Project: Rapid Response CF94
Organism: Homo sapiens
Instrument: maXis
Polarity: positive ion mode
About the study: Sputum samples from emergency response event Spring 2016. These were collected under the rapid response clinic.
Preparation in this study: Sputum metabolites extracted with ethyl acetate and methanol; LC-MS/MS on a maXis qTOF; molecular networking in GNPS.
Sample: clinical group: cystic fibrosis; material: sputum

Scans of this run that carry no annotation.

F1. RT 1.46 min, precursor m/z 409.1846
ms2 = {48.9944: 12, 115.0578: 18, 117.0578: 13, 138.0912: 12, 141.0968: 12, 145.0633: 14, 146.0592: 30, 147.0619: 18, 153.0194: 12, 159.0727: 26, 159.0946: 14, 175.0881: 12, 188.0698: 100, 189.0713: 24, 205.0939: 33, 211.0471: 12, 242.0359: 12, 253.0974: 12, 262.0486: 12, 269.1004: 12, 336.1385: 14, 356.8718: 12}

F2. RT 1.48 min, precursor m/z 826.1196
ms2 = {188.0691: 35, 189.0778: 8, 190.0713: 7, 203.0532: 9, 205.0941: 56, 228.0767: 7, 304.1705: 7, 317.1079: 7, 324.6743: 9, 374.1232: 6, 409.1803: 6, 420.9810: 6, 430.2075: 8, 455.2028: 8, 471.2108: 6, 510.2476: 7, 526.2570: 6, 531.1796: 7, 565.1726: 6, 620.3325: 7, 622.0280: 100, 623.0240: 18}

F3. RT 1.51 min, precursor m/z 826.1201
ms2 = {161.0895: 8, 185.0895: 8, 188.0686: 54, 189.0718: 29, 205.0936: 34, 206.0952: 8, 227.0771: 8, 261.1418: 8, 289.1859: 9, 303.1176: 8, 366.1422: 9, 374.1117: 8, 488.0135: 9, 508.0767: 8, 522.6699: 9, 533.2432: 8, 542.0047: 8, 622.0286: 100, 622.1265: 10, 622.2817: 8, 623.0305: 22, 624.0277: 9}

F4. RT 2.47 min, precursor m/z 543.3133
ms2 = {110.0717: 20, 115.0871: 21, 129.1007: 81, 130.0860: 20, 143.1206: 27, 145.0953: 21, 147.1103: 77, 172.0812: 21, 173.0940: 26, 187.1070: 24, 197.1221: 24, 201.1239: 23, 212.1394: 20, 230.1488: 30, 231.0932: 26, 248.1585: 100, 260.1922: 36, 268.1625: 22, 296.1584: 29, 319.1938: 35, 525.3015: 21, 543.3124: 86}

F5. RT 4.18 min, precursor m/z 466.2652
ms2 = {132.1010: 100, 133.1037: 17, 136.0764: 16, 158.0811: 13, 159.0909: 82, 159.1100: 70, 160.0934: 14, 187.1045: 31, 245.1874: 12, 255.1654: 15, 272.1729: 33, 286.1477: 12, 287.1620: 13, 297.1557: 14, 298.1494: 13, 300.1681: 21, 328.1677: 12, 337.2495: 16, 373.1873: 46, 412.2815: 67, 413.2870: 27, 430.2905: 14}

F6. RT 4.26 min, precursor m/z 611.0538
ms2 = {117.0943: 27, 120.0791: 24, 132.1001: 28, 133.0860: 90, 134.0864: 22, 144.0754: 23, 155.0984: 35, 166.0858: 29, 168.1032: 30, 175.0942: 22, 177.1107: 100, 199.1254: 25, 201.1177: 22, 206.7721: 37, 207.1267: 20, 213.7877: 19, 216.0961: 28, 221.1351: 87, 254.1413: 25, 327.1960: 22, 480.2505: 19, 555.2740: 19}

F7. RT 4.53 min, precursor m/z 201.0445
ms2 = {57.9806: 7, 96.9827: 7, 104.9886: 8, 105.0701: 7, 107.9913: 8, 115.0494: 9, 116.0579: 9, 145.0730: 10, 159.0954: 9, 164.0604: 20, 164.0829: 8, 164.8911: 7, 164.9702: 10, 165.0688: 100, 165.1004: 11, 166.0749: 40, 167.0783: 8, 167.1075: 11, 170.0950: 7, 184.0824: 8, 188.0163: 7, 199.0345: 8}

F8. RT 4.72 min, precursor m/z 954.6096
ms2 = {86.8713: 11, 123.1281: 17, 159.0779: 17, 159.1105: 14, 177.1083: 12, 231.0934: 11, 406.2070: 13, 412.2835: 15, 417.1852: 13, 430.2955: 15, 431.2313: 15, 432.3176: 12, 466.3213: 31, 468.3241: 22, 488.2958: 100, 488.3626: 12, 489.2979: 37, 490.3051: 37, 491.3097: 14, 819.4056: 15, 928.2311: 12, 951.5649: 13}

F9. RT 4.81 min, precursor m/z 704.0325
ms2 = {133.0861: 9, 184.0722: 100, 185.0736: 14, 202.0798: 17, 203.0720: 8, 229.1542: 21, 242.1564: 8, 245.1226: 8, 247.0732: 8, 286.1686: 11, 300.1870: 9, 302.9965: 9, 306.1707: 10, 331.1418: 19, 349.1421: 18, 487.2147: 9, 498.2720: 8, 531.8029: 8, 558.2616: 9, 562.3221: 9, 599.2853: 9, 603.3553: 8}

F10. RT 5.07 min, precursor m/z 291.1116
ms2 = {73.9700: 10, 95.0525: 10, 103.0553: 13, 117.9994: 10, 131.0486: 49, 139.9124: 10, 166.0697: 11, 177.0710: 8, 183.0898: 14, 184.0067: 9, 184.0715: 8, 197.0400: 57, 208.0541: 33, 209.0535: 9, 211.0854: 100, 212.0863: 25, 213.0936: 10, 218.0620: 34, 226.0838: 11, 227.0902: 13, 232.0838: 9, 240.0948: 11}

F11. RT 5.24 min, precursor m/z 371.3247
ms2 = {95.0875: 14, 120.9607: 11, 121.0591: 12, 128.8728: 14, 139.0721: 14, 140.0536: 12, 155.0943: 12, 164.9179: 13, 177.0923: 12, 193.1973: 11, 201.1206: 16, 212.2125: 13, 225.0700: 11, 234.0016: 16, 240.1009: 17, 267.1606: 11, 268.2631: 100, 270.2658: 13, 270.8849: 12, 287.2391: 14, 345.1488: 15, 357.1385: 12}

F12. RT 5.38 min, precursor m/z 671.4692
ms2 = {72.9107: 13, 104.0539: 15, 125.1344: 16, 129.1028: 55, 152.1455: 14, 173.0109: 15, 175.0852: 19, 184.0722: 100, 186.1211: 53, 187.1480: 14, 197.1210: 23, 200.1128: 14, 204.0705: 15, 215.7834: 13, 217.0789: 24, 217.1537: 15, 301.1693: 14, 393.0190: 15, 435.3482: 16, 453.3403: 19, 599.3251: 15, 671.4778: 19}

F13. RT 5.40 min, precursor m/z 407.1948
ms2 = {120.9324: 6, 126.1291: 7, 136.0787: 6, 144.0420: 7, 156.0787: 8, 172.0387: 100, 172.0640: 7, 173.0432: 24, 180.0647: 7, 189.9565: 8, 190.0474: 55, 195.1196: 8, 200.1522: 8, 206.0499: 7, 288.1192: 7, 295.1730: 10, 323.2151: 7, 333.1215: 18, 334.1315: 9, 347.1646: 6, 351.1574: 6, 357.2627: 7}

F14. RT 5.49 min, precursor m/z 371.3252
ms2 = {109.1012: 11, 120.0857: 6, 123.1204: 7, 127.0381: 6, 130.1032: 5, 140.1453: 6, 144.1025: 6, 147.1174: 5, 157.0162: 5, 193.1917: 6, 200.8585: 6, 211.1945: 5, 216.0957: 5, 235.1829: 5, 239.9931: 5, 243.1164: 6, 260.1824: 5, 268.1296: 6, 268.2601: 100, 269.2662: 30, 270.2616: 8, 275.1369: 6}

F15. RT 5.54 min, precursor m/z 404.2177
ms2 = {106.0666: 9, 110.0729: 9, 111.0754: 9, 111.0913: 10, 129.1040: 16, 130.0669: 12, 151.0392: 12, 175.0147: 67, 178.1041: 11, 179.0923: 12, 215.0305: 9, 216.9351: 9, 227.0599: 9, 231.0760: 23, 242.1565: 10, 255.1443: 9, 262.1708: 9, 275.0647: 21, 281.2037: 9, 331.1274: 100, 331.2104: 10, 332.1300: 18}

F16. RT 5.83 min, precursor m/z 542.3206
ms2 = {59.8907: 11, 104.1090: 15, 105.1148: 14, 110.0737: 13, 119.0880: 13, 120.0794: 12, 123.0420: 12, 129.1030: 13, 138.0940: 11, 146.9785: 16, 184.0722: 100, 207.9945: 12, 226.1238: 14, 256.1201: 13, 270.9819: 12, 282.2781: 16, 338.2681: 13, 347.1569: 14, 361.2774: 16, 416.4258: 12, 482.2260: 12, 483.2423: 50}

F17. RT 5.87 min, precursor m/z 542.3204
ms2 = {69.0992: 14, 73.0821: 19, 101.1087: 12, 104.1107: 46, 109.1075: 17, 110.0729: 14, 119.0846: 13, 120.0832: 15, 133.0868: 14, 136.0739: 13, 141.1495: 17, 146.9809: 35, 173.1127: 13, 184.0729: 100, 274.0237: 13, 302.3223: 15, 323.8083: 13, 328.1869: 12, 385.8950: 12, 483.2451: 63, 484.2491: 35, 485.2776: 15}

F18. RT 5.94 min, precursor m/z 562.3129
ms2 = {130.0489: 22, 144.0088: 26, 162.0200: 100, 241.1972: 21, 257.2859: 19, 267.2160: 26, 284.1080: 20, 284.2401: 67, 285.2383: 23, 330.2453: 65, 331.2451: 22, 332.2375: 40, 335.1556: 18, 370.2365: 42, 371.2387: 46, 387.2660: 40, 388.2618: 22, 415.2590: 22, 433.2701: 33, 475.2086: 22, 487.2826: 30, 560.2839: 20}

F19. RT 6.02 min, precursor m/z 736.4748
ms2 = {129.1009: 7, 136.0757: 9, 155.0846: 7, 169.1295: 7, 184.0663: 9, 185.0736: 8, 194.8088: 9, 217.1316: 7, 255.1192: 7, 284.2154: 8, 321.1316: 7, 323.2737: 10, 326.3820: 7, 383.9377: 7, 401.2903: 7, 434.2747: 7, 435.1716: 8, 437.1915: 100, 438.1944: 55, 439.1982: 20, 440.2184: 7, 476.2042: 7}

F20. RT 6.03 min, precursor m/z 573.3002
ms2 = {104.1087: 18, 146.9826: 17, 155.0114: 31, 163.0611: 16, 165.1108: 16, 173.0162: 22, 184.0714: 74, 190.9084: 15, 217.1639: 14, 282.2768: 27, 282.9902: 14, 284.2900: 15, 313.2706: 98, 313.3218: 14, 314.2759: 100, 319.0512: 15, 323.2725: 14, 335.0705: 22, 352.7985: 14, 371.2804: 17, 387.2824: 19, 496.2029: 15}

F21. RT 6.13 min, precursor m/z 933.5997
ms2 = {120.0836: 14, 123.0464: 12, 216.0600: 16, 263.1535: 13, 313.2684: 66, 314.2719: 32, 339.2872: 31, 341.1592: 12, 407.1775: 11, 419.2501: 17, 452.2818: 13, 454.2893: 72, 455.2946: 29, 462.2973: 12, 463.2967: 20, 465.3099: 12, 466.3266: 12, 480.3078: 100, 481.3172: 19, 496.3363: 37, 497.3404: 24, 518.3187: 11}

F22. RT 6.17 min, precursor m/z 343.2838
ms2 = {95.0902: 16, 105.0314: 22, 121.0964: 10, 125.0002: 14, 129.1009: 10, 132.0101: 11, 155.1191: 21, 157.1109: 11, 164.1568: 12, 169.0829: 10, 184.0693: 100, 191.1940: 12, 215.0598: 11, 245.2286: 10, 246.9905: 14, 247.8347: 10, 253.1924: 11, 254.2816: 11, 255.1064: 10, 264.2658: 51, 265.2669: 11, 316.9844: 10}

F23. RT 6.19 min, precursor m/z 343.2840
ms2 = {119.0903: 13, 129.1010: 11, 137.1358: 11, 149.1400: 12, 152.1529: 10, 163.0749: 14, 165.0214: 11, 167.1116: 10, 171.0843: 12, 175.1194: 13, 184.0709: 100, 192.9683: 12, 256.2572: 19, 262.2581: 11, 264.2646: 50, 265.2733: 17, 269.1171: 14, 281.2875: 10, 283.2030: 11, 286.1556: 11, 306.0461: 13, 315.7048: 12}

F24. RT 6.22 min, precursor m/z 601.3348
ms2 = {95.0894: 7, 98.9848: 10, 110.0698: 11, 155.0101: 31, 173.0258: 8, 177.1082: 8, 229.1168: 7, 241.2790: 7, 261.0332: 9, 267.1509: 7, 267.2589: 8, 300.0491: 8, 317.0613: 10, 335.0688: 16, 335.2247: 7, 339.2853: 17, 341.3015: 100, 342.3077: 57, 343.2350: 7, 371.7628: 14, 392.7785: 8, 434.7717: 7}

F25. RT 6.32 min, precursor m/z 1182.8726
ms2 = {104.1111: 11, 184.0705: 55, 339.2397: 10, 339.2836: 10, 340.2949: 10, 462.2745: 10, 480.3006: 13, 482.3742: 14, 496.3381: 15, 497.2697: 11, 518.3534: 9, 527.3111: 10, 545.3627: 13, 696.3131: 12, 703.5746: 100, 703.6635: 13, 704.4734: 11, 704.5722: 77, 705.5876: 21, 725.5615: 11, 729.3741: 10, 744.9166: 11}

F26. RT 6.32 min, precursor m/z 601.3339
ms2 = {111.1201: 5, 133.0848: 6, 136.0762: 5, 155.0079: 18, 155.1883: 7, 157.1311: 6, 173.0235: 8, 184.0704: 8, 219.1423: 7, 261.0402: 5, 267.2678: 13, 267.3067: 5, 296.3281: 5, 317.0499: 9, 335.0808: 7, 339.2821: 5, 341.0470: 6, 341.3017: 100, 342.3067: 26, 343.3103: 8, 346.2065: 5, 427.3799: 5}

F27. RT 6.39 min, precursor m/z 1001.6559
ms2 = {104.1086: 6, 184.0706: 24, 339.2937: 6, 389.2254: 7, 462.2971: 6, 480.3098: 19, 481.3406: 6, 482.3601: 11, 486.0094: 6, 504.1898: 8, 504.3500: 7, 518.3258: 8, 522.3522: 100, 522.4095: 8, 523.3600: 28, 524.2595: 6, 524.3651: 8, 544.3367: 7, 667.4969: 6, 725.5599: 13, 726.5594: 14, 727.5831: 6}

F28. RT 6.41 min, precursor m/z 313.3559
ms2 = {91.0780: 12, 97.0277: 10, 105.0721: 9, 107.0433: 10, 107.0876: 8, 119.0013: 9, 123.0839: 11, 131.0004: 16, 135.0835: 10, 136.9298: 18, 155.0820: 10, 165.0826: 9, 183.1209: 12, 187.2241: 9, 201.1263: 12, 250.2123: 11, 254.2785: 10, 280.0784: 9, 294.1357: 10, 296.3280: 100, 297.3292: 34, 298.3369: 11}

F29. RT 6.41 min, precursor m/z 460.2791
ms2 = {121.0657: 26, 153.0884: 13, 162.0199: 20, 174.1474: 15, 176.9917: 94, 195.0011: 18, 258.0101: 13, 266.2907: 14, 292.2985: 51, 310.3065: 28, 312.2774: 18, 312.9347: 15, 337.2745: 16, 347.9687: 13, 398.2259: 14, 399.2252: 18, 400.2395: 13, 415.2996: 18, 417.2323: 100, 418.2490: 18, 418.2819: 17, 460.2751: 13}

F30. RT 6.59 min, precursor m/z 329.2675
ms2 = {95.0861: 29, 97.1021: 20, 105.0008: 18, 113.0625: 19, 149.1302: 32, 153.9849: 19, 164.1466: 19, 177.0923: 19, 177.1638: 19, 184.0721: 100, 199.1719: 19, 208.2010: 20, 236.2356: 44, 237.2343: 27, 255.1096: 20, 256.2570: 30, 264.2664: 72, 289.0274: 20, 310.3051: 32, 312.3263: 27, 313.2336: 19, 313.3215: 19}
